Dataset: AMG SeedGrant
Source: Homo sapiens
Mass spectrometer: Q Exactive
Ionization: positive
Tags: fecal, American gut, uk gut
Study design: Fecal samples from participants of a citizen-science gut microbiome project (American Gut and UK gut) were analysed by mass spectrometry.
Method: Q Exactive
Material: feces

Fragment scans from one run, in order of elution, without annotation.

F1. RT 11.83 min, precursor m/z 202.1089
#mz	I
114.956	26
120.056	9
132.967	14
134.071	4
161.082	100
162.091	6
175.099	5
178.960	38
179.093	15
196.970	6
202.108	29

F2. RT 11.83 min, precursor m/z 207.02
#mz	I
115.964	100
116.973	4
133.975	37
137.083	6
156.991	6
161.083	5
165.991	17
179.093	4
184.002	34

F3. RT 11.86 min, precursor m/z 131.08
#mz	I
78.999	3
88.005	100
97.010	61
106.015	3
115.964	27
116.972	6

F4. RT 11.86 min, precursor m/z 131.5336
#mz	I
86.097	11
88.005	100
97.010	92
106.015	7
115.964	32
116.972	8
121.966	13

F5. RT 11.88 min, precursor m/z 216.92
#mz	I
80.948	100
90.977	33

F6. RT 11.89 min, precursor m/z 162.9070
#mz	I
139.983	36
162.907	100

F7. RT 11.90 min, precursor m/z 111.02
#mz	I
88.005	100
97.010	58
106.015	3

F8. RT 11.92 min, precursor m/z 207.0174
#mz	I
115.964	100
116.972	4
133.975	32
156.990	6
165.991	18
184.001	30

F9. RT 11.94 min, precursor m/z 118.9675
#mz	I
76.934	10
77.934	12
85.007	100
91.055	10
94.013	15
95.944	5
105.015	5
118.968	41

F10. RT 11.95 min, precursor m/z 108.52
#mz	I
77.002	7
85.007	17
86.007	100
88.005	22
88.953	4
95.012	13
97.010	16

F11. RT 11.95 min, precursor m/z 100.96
#mz	I
76.934	5
89.002	100
90.001	7
98.008	87
99.006	6
100.957	3

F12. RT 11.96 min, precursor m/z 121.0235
#mz	I
78.931	5
88.005	6
89.002	100
91.055	4
93.071	6
98.008	83
101.032	3
107.013	5
113.124	3
114.980	14
117.959	28
118.968	7

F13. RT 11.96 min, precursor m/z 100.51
#mz	I
76.934	5
88.005	5
89.002	100
97.010	4
98.008	96

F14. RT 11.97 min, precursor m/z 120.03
#mz	I
78.931	100
88.005	72
96.942	28
97.010	62
100.957	3
113.964	3
115.964	26
116.972	5

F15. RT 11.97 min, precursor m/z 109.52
#mz	I
77.999	6
86.007	6
87.005	100
90.948	3
96.010	9

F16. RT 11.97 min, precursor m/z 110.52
#mz	I
77.999	3
87.005	73
88.005	100
96.010	11
97.010	80
106.015	7

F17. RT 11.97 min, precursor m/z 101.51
#mz	I
78.931	3
79.018	32
88.024	18
89.002	7
90.001	100
98.008	7
99.006	66

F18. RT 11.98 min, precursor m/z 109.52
#mz	I
77.999	5
86.007	6
87.005	100
90.948	3
96.010	13

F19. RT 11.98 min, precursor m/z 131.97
#mz	I
88.005	100
89.002	20
97.010	58
98.008	13
100.015	6
113.964	5
115.964	32
116.972	7
117.960	7

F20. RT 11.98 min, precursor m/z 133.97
#mz	I
80.996	3
84.960	7
90.001	100
91.001	21
92.904	4
92.949	29
99.006	73
100.006	17
102.011	6
108.012	4
110.959	4
113.964	6
115.964	72
116.972	7
119.957	27
120.966	6
121.957	6
123.965	7

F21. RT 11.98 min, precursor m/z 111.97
#mz	I
88.005	8
89.002	100
97.010	6
98.008	77
107.013	6

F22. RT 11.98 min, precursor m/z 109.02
#mz	I
77.002	9
84.003	4
86.007	100
88.005	7
89.002	3
95.012	10
97.010	5

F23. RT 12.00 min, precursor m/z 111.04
#mz	I
88.005	100
97.010	83
106.015	7

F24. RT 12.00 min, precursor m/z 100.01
#mz	I
84.946	3
88.005	100
89.002	36
97.010	78
98.008	30
